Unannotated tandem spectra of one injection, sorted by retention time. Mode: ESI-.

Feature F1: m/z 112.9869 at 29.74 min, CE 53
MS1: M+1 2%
strong (>30%): 68.9959
weak (<5%): 112.9871

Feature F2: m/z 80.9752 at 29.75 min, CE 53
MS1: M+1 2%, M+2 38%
strong (>30%): 60.4272 67.0438 67.1018 74.7865 77.3570

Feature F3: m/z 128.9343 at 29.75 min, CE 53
strong (>30%): 84.9439
medium (5-30%): 53.7329 58.1770 58.8560 66.7435 70.5172 77.6625 91.9921 118.6056

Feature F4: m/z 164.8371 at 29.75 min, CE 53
strong (>30%): 61.9883 91.9910 164.8372
medium (5-30%): 66.9857 145.9272

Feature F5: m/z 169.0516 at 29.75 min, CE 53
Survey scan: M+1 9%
strong (>30%): 52.7369 54.0549 69.2965 86.7403 88.3818 93.9751 100.2760 107.5993

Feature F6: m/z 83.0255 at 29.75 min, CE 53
strong (>30%): 83.0255
medium (5-30%): 57.5665 66.1985 68.4809 76.9680 80.8229

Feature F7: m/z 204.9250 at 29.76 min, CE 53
strong (>30%): 61.9884
medium (5-30%): 55.9435 91.9912 142.0689 165.2139 200.1917

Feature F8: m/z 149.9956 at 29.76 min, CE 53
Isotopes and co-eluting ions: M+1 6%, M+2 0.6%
strong (>30%): 65.8242 65.8282 74.6391 74.9609 80.0373 83.3410 92.9290 103.5729 108.4888 115.5282

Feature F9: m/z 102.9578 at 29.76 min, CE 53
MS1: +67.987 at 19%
strong (>30%): 61.9884 68.8954 87.7384

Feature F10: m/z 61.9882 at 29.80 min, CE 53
strong (>30%): 61.9883

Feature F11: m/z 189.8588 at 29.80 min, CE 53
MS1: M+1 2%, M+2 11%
strong (>30%): 61.9883 143.8666
medium (5-30%): 86.1016 161.8774 189.8572

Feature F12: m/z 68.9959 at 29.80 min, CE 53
strong (>30%): 51.8870 59.9502 61.3945 64.0371

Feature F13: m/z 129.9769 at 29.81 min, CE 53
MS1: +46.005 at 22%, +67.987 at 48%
strong (>30%): 61.9883
medium (5-30%): 57.0929 59.6759 102.2363 105.9928

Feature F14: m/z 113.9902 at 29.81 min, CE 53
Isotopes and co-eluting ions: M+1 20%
strong (>30%): 51.0689 68.9959 69.9991 91.9922

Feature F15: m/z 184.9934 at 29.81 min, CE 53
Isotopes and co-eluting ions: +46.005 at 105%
strong (>30%): 68.9958 91.9912
medium (5-30%): 55.9741 67.9173 69.9455 114.9913

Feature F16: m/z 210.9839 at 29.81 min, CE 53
strong (>30%): 52.9380 57.9443 68.9956 91.9887 109.0705

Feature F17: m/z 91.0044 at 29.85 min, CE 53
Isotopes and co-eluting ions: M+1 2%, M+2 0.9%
strong (>30%): 54.9728 74.8821 82.3575

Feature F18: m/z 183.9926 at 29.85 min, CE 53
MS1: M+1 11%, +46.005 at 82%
strong (>30%): 68.9959 69.9992
medium (5-30%): 91.9913 112.9870 113.9903
weak (<5%): 143.1476

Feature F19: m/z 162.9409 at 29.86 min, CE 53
strong (>30%): 61.9883

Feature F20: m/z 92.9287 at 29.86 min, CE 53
strong (>30%): 64.0068 65.0146 92.9288
medium (5-30%): 85.0926

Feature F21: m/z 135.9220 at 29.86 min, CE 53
strong (>30%): 61.9883
medium (5-30%): 67.3500 69.8567 71.2740 71.4981 77.4540 79.5587 86.7252 93.0298 98.6302

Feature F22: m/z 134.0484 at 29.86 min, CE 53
strong (>30%): 107.0381 134.0491
medium (5-30%): 51.1540 64.4684 90.0109 100.3066 104.6137 128.2759

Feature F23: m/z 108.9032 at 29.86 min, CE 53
strong (>30%): 58.4425 58.9532 60.8632 63.4410 63.9713 69.2122 72.1773

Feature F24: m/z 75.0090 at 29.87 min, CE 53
strong (>30%): 75.0093
medium (5-30%): 50.5917 53.5120 53.6258 60.2130 64.2538 67.1500

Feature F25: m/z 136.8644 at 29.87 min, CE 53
strong (>30%): 79.9578 91.9900 93.0355 136.8642

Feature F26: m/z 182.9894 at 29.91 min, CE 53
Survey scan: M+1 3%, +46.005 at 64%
strong (>30%): 68.9958
medium (5-30%): 112.9872

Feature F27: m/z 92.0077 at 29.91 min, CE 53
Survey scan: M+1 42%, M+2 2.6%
strong (>30%): 55.8005 64.8525 65.0975 70.9460 77.8440 78.0203 78.7364

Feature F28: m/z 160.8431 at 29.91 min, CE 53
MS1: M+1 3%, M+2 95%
strong (>30%): 160.8433
medium (5-30%): 51.3485 54.1466 86.4301 91.9898 142.0171

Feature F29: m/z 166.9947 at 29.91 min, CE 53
strong (>30%): 68.9959
medium (5-30%): 53.6130 57.5292 78.7490 78.8611 83.4053 111.6034 124.7779 132.2670 136.0839 145.3139

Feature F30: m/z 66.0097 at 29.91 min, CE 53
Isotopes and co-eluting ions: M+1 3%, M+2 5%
strong (>30%): 66.0098
weak (<5%): 56.5567

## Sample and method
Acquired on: Thermo Q Exactive Orbitrap
Run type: pooled QC
Run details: sample source: Quality Control; material: Duodenum; treatment group: Quality Control; chromatography: HILIC; Merck SeQuant ZIC-HILIC (150 x 2.1 mm, 5 µm)
Data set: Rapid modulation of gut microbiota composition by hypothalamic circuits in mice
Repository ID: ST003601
